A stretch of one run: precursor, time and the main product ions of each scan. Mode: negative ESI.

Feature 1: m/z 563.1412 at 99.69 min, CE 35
strong (>30%): 269.102
medium (5-30%): 431.284 545.253
weak (<5%): 311.148 413.404 443.204 505.263 518.545

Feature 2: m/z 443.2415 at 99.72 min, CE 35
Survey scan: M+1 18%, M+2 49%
strong (>30%): 353.363 387.300 399.303 425.311
medium (5-30%): 293.196 313.269 315.116 341.363 357.356 358.350 372.154 389.381 397.350 406.946

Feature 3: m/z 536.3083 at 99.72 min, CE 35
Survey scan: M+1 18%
strong (>30%): 491.907 492.586 517.898 519.380
medium (5-30%): 252.263 274.140 296.082 297.156 316.035 461.704 468.349 490.470 500.600 521.420

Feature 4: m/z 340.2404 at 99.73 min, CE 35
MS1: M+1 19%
strong (>30%): 149.123
medium (5-30%): 161.082 183.117 188.101 203.130 256.246 271.309 279.338 312.072 321.398 322.205 323.229
weak (<5%): 207.065 296.351

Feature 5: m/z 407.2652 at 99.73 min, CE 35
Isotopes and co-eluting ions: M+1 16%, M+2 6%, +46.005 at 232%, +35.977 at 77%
strong (>30%): 389.360

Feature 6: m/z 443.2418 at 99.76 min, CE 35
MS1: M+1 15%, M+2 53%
strong (>30%): 387.408 399.363 407.096 425.246
medium (5-30%): 293.102 301.300 324.241 335.334 355.273 389.437 396.829 409.784 415.410 427.013

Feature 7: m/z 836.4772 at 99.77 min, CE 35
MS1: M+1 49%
strong (>30%): 790.600
medium (5-30%): 789.865
weak (<5%): 792.618 817.901 818.723

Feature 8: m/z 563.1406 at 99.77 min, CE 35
strong (>30%): 269.115
medium (5-30%): 431.264
weak (<5%): 311.272 443.079 517.286 544.538 545.515

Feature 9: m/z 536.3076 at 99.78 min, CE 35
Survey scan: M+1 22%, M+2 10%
strong (>30%): 436.518 468.283 490.038 492.457 518.348 519.214 521.369
medium (5-30%): 311.312 408.388 416.233 464.682 491.542 505.409 517.284

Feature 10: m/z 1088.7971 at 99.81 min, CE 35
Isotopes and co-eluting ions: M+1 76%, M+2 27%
strong (>30%): 1043.740 1044.627
medium (5-30%): 463.142 501.205 713.600 714.530 759.171 760.675 792.579 941.468 1073.595
weak (<5%): 745.357 1054.791 1068.773

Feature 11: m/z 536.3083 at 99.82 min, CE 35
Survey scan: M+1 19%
strong (>30%): 492.674 517.593 518.682 519.413 521.402
medium (5-30%): 368.431 422.404 462.565 480.360 490.196 491.573 500.204 520.195 531.234

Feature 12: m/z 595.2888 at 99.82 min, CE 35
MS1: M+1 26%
strong (>30%): 241.053 279.313 315.087 549.351 550.377 577.205
medium (5-30%): 333.103 471.570 527.465 531.044 551.237 559.390 578.101 579.371

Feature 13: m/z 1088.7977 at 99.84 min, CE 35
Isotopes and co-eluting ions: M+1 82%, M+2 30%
strong (>30%): 1043.706 1044.818
medium (5-30%): 713.669 714.566 758.551 759.514 760.432 1072.166
weak (<5%): 791.255 814.603 862.875 1042.731 1056.149 1058.393

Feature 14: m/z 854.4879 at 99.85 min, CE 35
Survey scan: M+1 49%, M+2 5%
strong (>30%): 808.455 809.455
medium (5-30%): 478.327 479.388 524.217 525.334 758.518 759.591
weak (<5%): 836.567

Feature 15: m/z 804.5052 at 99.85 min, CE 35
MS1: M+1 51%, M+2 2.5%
strong (>30%): 759.445 760.546
medium (5-30%): 758.578 788.522
weak (<5%): 778.260

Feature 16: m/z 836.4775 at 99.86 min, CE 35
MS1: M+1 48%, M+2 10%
strong (>30%): 790.627
medium (5-30%): 789.708
weak (<5%): 818.214

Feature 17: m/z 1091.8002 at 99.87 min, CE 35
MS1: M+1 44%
strong (>30%): 1044.715 1045.706
medium (5-30%): 505.580 688.201 713.824 714.619 758.642 759.561 761.040 916.571 1007.086 1071.883 1073.241
weak (<5%): 741.779

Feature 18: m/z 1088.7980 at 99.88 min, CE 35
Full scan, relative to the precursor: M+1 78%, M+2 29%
strong (>30%): 1043.696 1044.629
medium (5-30%): 714.789 741.591 746.876 758.500 759.426 760.616 983.202 1026.809 1046.569 1054.502
weak (<5%): 385.221 665.593

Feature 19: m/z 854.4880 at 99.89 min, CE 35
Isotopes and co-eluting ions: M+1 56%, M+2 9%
strong (>30%): 808.428 809.459
medium (5-30%): 478.264 479.199 524.158 525.248 758.526
weak (<5%): 759.464 836.508 846.419

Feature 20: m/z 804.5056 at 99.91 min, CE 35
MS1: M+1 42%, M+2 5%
strong (>30%): 759.473 760.461
medium (5-30%): 758.530 788.523
weak (<5%): 762.636 774.212 778.435 789.629

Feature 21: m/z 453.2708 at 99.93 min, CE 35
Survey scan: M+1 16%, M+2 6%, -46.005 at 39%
strong (>30%): 407.354
weak (<5%): 434.662 435.324

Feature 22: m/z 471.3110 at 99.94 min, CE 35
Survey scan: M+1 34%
strong (>30%): 427.429
weak (<5%): 319.395 409.421 453.402

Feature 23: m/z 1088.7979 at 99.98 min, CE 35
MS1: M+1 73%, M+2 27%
strong (>30%): 758.456 1042.697 1043.672
medium (5-30%): 712.539
weak (<5%): 759.624

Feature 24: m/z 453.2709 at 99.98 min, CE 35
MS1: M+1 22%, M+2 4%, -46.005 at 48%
strong (>30%): 407.321
weak (<5%): 435.046

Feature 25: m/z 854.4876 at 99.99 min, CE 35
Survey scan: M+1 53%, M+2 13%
strong (>30%): 524.165 808.443 809.422
medium (5-30%): 478.230 479.402 525.230 758.433 759.634
weak (<5%): 791.603 823.547 837.499

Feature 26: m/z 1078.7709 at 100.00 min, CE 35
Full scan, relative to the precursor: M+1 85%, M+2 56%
strong (>30%): 749.560 750.513
medium (5-30%): 748.583
weak (<5%): 604.750

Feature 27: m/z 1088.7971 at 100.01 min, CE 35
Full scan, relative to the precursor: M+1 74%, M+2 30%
strong (>30%): 758.519 1042.631 1043.675
medium (5-30%): 712.537 759.465 1003.196 1072.918
weak (<5%): 535.360 776.345 790.616 943.030 981.044 1053.951 1071.801

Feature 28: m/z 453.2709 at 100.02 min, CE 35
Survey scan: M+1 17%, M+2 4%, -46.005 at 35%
strong (>30%): 407.334
medium (5-30%): 435.173

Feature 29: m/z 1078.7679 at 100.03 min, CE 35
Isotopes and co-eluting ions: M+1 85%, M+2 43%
strong (>30%): 749.553 750.672
medium (5-30%): 748.522
weak (<5%): 1022.751 1062.469

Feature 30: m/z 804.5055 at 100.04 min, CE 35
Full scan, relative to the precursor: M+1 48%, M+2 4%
strong (>30%): 759.931 760.610
medium (5-30%): 744.528 758.745 778.263 788.019 788.724
weak (<5%): 475.359 703.951 714.806 742.661 762.316 770.594 789.732

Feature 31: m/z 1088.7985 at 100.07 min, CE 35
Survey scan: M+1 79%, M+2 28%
strong (>30%): 1042.624 1043.672
medium (5-30%): 473.902 591.644 597.453 712.775 713.472 740.836 741.529 749.846 758.482 759.613 979.780
weak (<5%): 629.942

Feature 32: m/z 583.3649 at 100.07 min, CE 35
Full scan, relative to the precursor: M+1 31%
strong (>30%): 309.263 565.709
medium (5-30%): 253.316 327.066 463.493 481.254 511.401 519.235 527.500 536.447 539.436 540.392 547.078 565.076

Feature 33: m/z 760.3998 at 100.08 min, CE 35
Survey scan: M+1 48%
strong (>30%): 468.463 713.501 714.535 742.285 745.728
medium (5-30%): 267.951 428.232 507.337 633.252 682.240 716.553 741.022 749.407 755.970

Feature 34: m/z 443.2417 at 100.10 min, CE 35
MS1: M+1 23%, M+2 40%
strong (>30%): 369.415 407.238
medium (5-30%): 293.080 335.108 353.398 355.286 381.436 387.358 389.297 399.225 425.475
weak (<5%): 277.315 299.305 339.135

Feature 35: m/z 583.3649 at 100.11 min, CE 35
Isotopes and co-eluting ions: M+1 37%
strong (>30%): 309.190
medium (5-30%): 253.291 347.425 407.224 445.360 461.274 463.154 480.921 529.011 537.017 539.408 555.160 565.533 566.518

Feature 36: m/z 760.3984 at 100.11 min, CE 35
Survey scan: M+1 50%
strong (>30%): 507.409 713.803 714.468 741.896 743.168 743.912 745.705
medium (5-30%): 505.705 568.576 660.554 700.353 715.948 727.443 751.936

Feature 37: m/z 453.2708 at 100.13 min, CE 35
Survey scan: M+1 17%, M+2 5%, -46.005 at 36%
strong (>30%): 408.383
medium (5-30%): 407.462
weak (<5%): 435.343 436.283

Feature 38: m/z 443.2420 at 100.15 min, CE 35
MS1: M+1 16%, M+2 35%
strong (>30%): 369.443
medium (5-30%): 348.342 351.410 353.226 387.344 388.277 389.283 399.420 407.325 424.365 425.317
weak (<5%): 335.374 355.420 371.290

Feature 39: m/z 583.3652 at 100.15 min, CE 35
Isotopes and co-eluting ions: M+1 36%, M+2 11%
strong (>30%): 309.184 365.373 565.686
medium (5-30%): 253.235 347.685 383.364 467.418 481.141 503.560 519.271 539.247 540.333 555.199 564.449

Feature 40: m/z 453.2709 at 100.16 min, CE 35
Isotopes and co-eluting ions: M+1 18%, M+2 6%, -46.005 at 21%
strong (>30%): 408.265
weak (<5%): 435.352 436.090

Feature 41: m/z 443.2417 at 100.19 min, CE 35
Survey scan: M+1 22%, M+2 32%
strong (>30%): 369.453
medium (5-30%): 307.372 351.334 353.367 387.396 407.405 425.441
weak (<5%): 145.009 293.102 381.261

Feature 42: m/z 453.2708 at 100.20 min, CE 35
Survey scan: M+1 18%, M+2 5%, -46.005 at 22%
strong (>30%): 408.340
weak (<5%): 435.670 436.387

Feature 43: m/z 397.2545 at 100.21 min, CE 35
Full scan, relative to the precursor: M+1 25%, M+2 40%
strong (>30%): 325.242 343.425 351.378 353.178 379.161
medium (5-30%): 188.949 250.932 311.114 313.224 335.297 345.674 361.366 369.247 377.253

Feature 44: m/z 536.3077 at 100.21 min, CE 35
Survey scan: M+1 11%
strong (>30%): 320.227 474.407 490.383 498.379 518.277 519.205 521.589
medium (5-30%): 301.322 319.356 323.936 456.427 476.186 492.552 500.369

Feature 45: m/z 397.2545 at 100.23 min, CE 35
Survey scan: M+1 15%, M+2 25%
strong (>30%): 325.373 343.353 351.416 353.085 379.169
medium (5-30%): 194.923 231.131 312.116 313.300 339.275 354.275 355.710 370.394 377.344

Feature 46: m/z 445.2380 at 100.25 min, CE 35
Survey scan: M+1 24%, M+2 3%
strong (>30%): 370.448 381.066 427.264
medium (5-30%): 352.370 353.346 369.408 371.423 389.373 390.451 399.270 400.351 401.385 409.194 426.382

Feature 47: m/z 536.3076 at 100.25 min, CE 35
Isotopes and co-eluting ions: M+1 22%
strong (>30%): 319.334 381.386 455.526 456.559 464.434 474.536 492.391 517.237 518.123 519.192 520.542 521.246 534.217
medium (5-30%): 475.515

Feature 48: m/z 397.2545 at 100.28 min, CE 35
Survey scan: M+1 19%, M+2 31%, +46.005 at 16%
strong (>30%): 325.360 343.322 353.313 379.222
medium (5-30%): 276.851 309.258 335.225 339.732 355.109 359.217 361.095 368.142 377.279 381.324

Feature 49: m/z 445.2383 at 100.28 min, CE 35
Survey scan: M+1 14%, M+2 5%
strong (>30%): 381.042
medium (5-30%): 343.267 352.410 353.395 357.403 371.418 387.222 388.422 401.390 407.746 409.249 413.262 416.661 427.458

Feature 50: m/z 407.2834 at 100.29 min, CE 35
strong (>30%): 389.362

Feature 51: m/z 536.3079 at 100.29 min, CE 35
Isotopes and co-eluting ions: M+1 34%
strong (>30%): 282.933 409.261 440.728 492.453 498.246 500.313 518.392 519.344 521.520
medium (5-30%): 261.012 448.964 499.270 501.603 520.437

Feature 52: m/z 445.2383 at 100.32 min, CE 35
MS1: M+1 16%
strong (>30%): 381.096
medium (5-30%): 218.969 353.289 387.335 388.220 389.123 399.209 400.335 401.316 402.188 407.455 409.391 426.388 427.312

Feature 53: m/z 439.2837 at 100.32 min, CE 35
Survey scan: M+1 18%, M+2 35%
strong (>30%): 369.041 395.369 403.343 421.433
medium (5-30%): 149.067 177.076 307.242 325.208 355.271 367.180 384.350 393.273 394.210 397.338

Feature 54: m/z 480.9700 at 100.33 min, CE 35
strong (>30%): 168.999 281.047 331.062 418.512 434.505 435.385 463.451
medium (5-30%): 219.030 231.076 349.291 436.505 437.427 449.369 462.379

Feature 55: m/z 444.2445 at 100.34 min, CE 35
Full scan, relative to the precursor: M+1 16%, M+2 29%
strong (>30%): 369.437
medium (5-30%): 307.375 338.323 351.393 371.241 382.203 387.406 388.279 390.438 399.677 407.468 408.477 425.321 426.474

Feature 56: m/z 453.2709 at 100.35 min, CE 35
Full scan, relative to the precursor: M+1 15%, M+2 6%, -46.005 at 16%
strong (>30%): 407.355
weak (<5%): 435.100

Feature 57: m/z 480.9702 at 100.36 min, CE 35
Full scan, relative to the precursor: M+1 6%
strong (>30%): 168.921 218.991 280.962 331.173 434.419 435.460 449.464 463.393
medium (5-30%): 228.757 281.912 299.304 436.476 437.440 462.291

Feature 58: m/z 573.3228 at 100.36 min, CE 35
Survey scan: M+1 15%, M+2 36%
strong (>30%): 519.442
medium (5-30%): 555.371
weak (<5%): 485.269 529.565

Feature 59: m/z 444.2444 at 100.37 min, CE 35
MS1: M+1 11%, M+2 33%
strong (>30%): 351.388 387.301 388.389 400.326 407.416 408.409 425.357 426.301
medium (5-30%): 291.132 353.178 376.145 383.250 427.074 429.383

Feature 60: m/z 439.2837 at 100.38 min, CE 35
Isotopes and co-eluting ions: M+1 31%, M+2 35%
strong (>30%): 359.441 393.381 395.205 421.428
medium (5-30%): 245.041 285.078 331.095 379.260 403.132 406.238 407.446 411.282 420.727 422.308

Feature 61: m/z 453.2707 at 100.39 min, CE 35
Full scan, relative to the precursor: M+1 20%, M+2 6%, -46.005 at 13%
strong (>30%): 407.329
weak (<5%): 435.275

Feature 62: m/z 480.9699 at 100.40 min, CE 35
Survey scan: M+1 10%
strong (>30%): 168.985 281.024 330.968 434.376
medium (5-30%): 219.043 255.180 435.416 436.368 437.355 449.413 462.407 463.330
weak (<5%): 419.361 464.525

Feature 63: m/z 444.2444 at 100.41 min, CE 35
strong (>30%): 387.477 389.442 399.317 400.309 408.464 425.274 426.182 427.082
medium (5-30%): 338.301 351.149 354.364 368.141 370.332 398.337

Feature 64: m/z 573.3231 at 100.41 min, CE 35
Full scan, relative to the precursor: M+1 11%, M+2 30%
strong (>30%): 519.455
medium (5-30%): 529.402
weak (<5%): 333.301 350.426 531.443 554.821 555.645

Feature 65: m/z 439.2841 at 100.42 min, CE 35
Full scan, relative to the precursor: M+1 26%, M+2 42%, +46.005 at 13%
strong (>30%): 395.328 421.425
medium (5-30%): 277.283 321.237 366.292 367.412 381.403 385.097 393.407 394.306 403.323 407.406 411.362 422.452

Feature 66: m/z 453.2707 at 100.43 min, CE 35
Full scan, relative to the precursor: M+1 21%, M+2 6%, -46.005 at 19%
strong (>30%): 407.331
weak (<5%): 435.160

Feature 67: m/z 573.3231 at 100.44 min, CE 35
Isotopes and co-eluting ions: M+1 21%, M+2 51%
strong (>30%): 519.534
weak (<5%): 333.264 527.464 555.290

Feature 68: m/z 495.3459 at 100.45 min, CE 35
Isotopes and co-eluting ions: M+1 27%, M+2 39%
strong (>30%): 431.138
medium (5-30%): 477.366 478.405 479.402
weak (<5%): 240.968 280.858 449.469 450.422 453.051 476.424 480.522

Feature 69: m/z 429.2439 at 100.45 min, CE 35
strong (>30%): 339.264 341.355 393.210 411.211
medium (5-30%): 263.283 299.245 343.131 355.331 357.367 379.420 383.164 385.317 389.143 414.437

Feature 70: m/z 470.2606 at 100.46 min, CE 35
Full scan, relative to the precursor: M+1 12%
strong (>30%): 426.255 451.298
medium (5-30%): 452.323 453.385 454.660
weak (<5%): 270.117 325.156 341.192 416.147 427.331 434.312 435.366 439.729 441.085

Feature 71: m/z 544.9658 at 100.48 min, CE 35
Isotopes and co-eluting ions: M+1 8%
strong (>30%): 482.027
medium (5-30%): 480.943 491.451 500.375 501.270 502.340 527.490 528.401

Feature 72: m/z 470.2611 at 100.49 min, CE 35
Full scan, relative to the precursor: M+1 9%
strong (>30%): 426.251 451.281
medium (5-30%): 341.117 452.401 453.344 455.442
weak (<5%): 395.951 406.917 416.188 424.044 427.033 434.394 456.408 467.186

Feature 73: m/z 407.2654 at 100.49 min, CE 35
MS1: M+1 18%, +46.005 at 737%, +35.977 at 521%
strong (>30%): 389.333

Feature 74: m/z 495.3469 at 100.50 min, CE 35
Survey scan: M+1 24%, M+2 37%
strong (>30%): 431.162
medium (5-30%): 451.353 477.508 479.306
weak (<5%): 243.040 459.205 476.799 478.412 480.286

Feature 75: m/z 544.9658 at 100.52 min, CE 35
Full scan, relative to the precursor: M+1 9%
strong (>30%): 482.135
medium (5-30%): 481.096 500.157 501.390 502.305 527.509
weak (<5%): 341.230 355.225 483.988 491.235 499.251

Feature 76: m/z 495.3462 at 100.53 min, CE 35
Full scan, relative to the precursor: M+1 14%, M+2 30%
strong (>30%): 431.093
medium (5-30%): 457.294 477.441 478.298 479.262 480.419
weak (<5%): 240.975 270.209 367.086 436.772 450.338 451.499 459.384

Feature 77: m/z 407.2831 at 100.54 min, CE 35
strong (>30%): 389.331

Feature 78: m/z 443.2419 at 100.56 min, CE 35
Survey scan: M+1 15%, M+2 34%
strong (>30%): 277.314 353.355 387.310 399.397 407.368 424.439 425.316
medium (5-30%): 178.970 293.131 355.285 369.213 389.326 397.408 398.383

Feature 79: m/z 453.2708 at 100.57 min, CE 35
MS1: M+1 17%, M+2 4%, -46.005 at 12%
strong (>30%): 408.461
medium (5-30%): 407.836 436.190

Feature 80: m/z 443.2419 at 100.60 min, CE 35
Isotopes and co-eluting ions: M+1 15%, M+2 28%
strong (>30%): 353.358 387.419 389.404 399.401 407.360 424.349 425.268
medium (5-30%): 248.292 335.262 337.301 351.426 371.331 381.391 397.477

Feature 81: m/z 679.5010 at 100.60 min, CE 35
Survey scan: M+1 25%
strong (>30%): 271.313
medium (5-30%): 563.424 589.755 605.305 607.698 619.706 633.484 635.476 643.394 661.308
weak (<5%): 526.628 576.416 587.530 599.650

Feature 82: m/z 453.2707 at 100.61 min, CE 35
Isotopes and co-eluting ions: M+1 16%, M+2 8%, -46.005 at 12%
strong (>30%): 407.443 408.381
weak (<5%): 436.279

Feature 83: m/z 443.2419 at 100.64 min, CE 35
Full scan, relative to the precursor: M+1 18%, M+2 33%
strong (>30%): 387.450 399.390 407.347 425.385
medium (5-30%): 183.092 233.254 259.225 271.280 353.292 355.175 388.994 398.475 401.216 424.414

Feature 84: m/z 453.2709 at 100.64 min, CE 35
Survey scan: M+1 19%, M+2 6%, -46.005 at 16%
strong (>30%): 408.415
medium (5-30%): 407.360 436.138
weak (<5%): 435.322

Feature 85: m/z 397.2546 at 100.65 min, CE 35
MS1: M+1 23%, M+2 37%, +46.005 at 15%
strong (>30%): 325.374 343.325 351.383 353.321 379.306
medium (5-30%): 310.983 333.114 337.275 339.091 354.251 359.082 361.199 365.224 380.247

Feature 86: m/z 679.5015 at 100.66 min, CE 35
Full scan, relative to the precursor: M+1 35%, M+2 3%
strong (>30%): 271.268
medium (5-30%): 605.553 612.774 616.796 617.725 632.631 633.405 635.322 643.403 661.076 661.746
weak (<5%): 349.301 500.009 659.375

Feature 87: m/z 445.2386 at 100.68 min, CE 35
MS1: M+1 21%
strong (>30%): 381.138 409.315
medium (5-30%): 271.311 337.207 370.272 390.251 398.406 400.347 401.274 407.415 427.250
weak (<5%): 331.287 388.443 403.404

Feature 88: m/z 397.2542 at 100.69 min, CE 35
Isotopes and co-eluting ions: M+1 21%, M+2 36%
strong (>30%): 325.287 343.272 351.369 353.373 379.181 380.139
medium (5-30%): 194.992 251.108 285.327 285.954 323.270 339.420 363.363
weak (<5%): 367.229

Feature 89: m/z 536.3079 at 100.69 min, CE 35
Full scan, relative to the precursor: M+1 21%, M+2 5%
strong (>30%): 244.956 492.298 498.146 521.440
medium (5-30%): 224.960 356.956 365.100 456.353 464.386 493.495 499.651 501.192 506.656 517.287

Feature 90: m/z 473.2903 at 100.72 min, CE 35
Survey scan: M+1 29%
strong (>30%): 441.362
medium (5-30%): 159.956 174.943 373.366 429.404
weak (<5%): 297.270 455.410

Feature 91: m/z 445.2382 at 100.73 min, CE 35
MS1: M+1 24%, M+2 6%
strong (>30%): 381.060
medium (5-30%): 353.394 370.745 388.777 389.779 399.336 400.664 401.405 407.374 409.495 417.460 427.386
weak (<5%): 323.202 416.288

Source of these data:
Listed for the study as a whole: Petroselinum crispum, blank sample
Acquired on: LTQ-FT (Thermo Fisher Scientific)
Run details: organism: Petroselinum crispum; cultivar: Paramount; tissue: root; treatment: cultivation shelf grown
Dataset: LC-MS analysis of parsley
Accession: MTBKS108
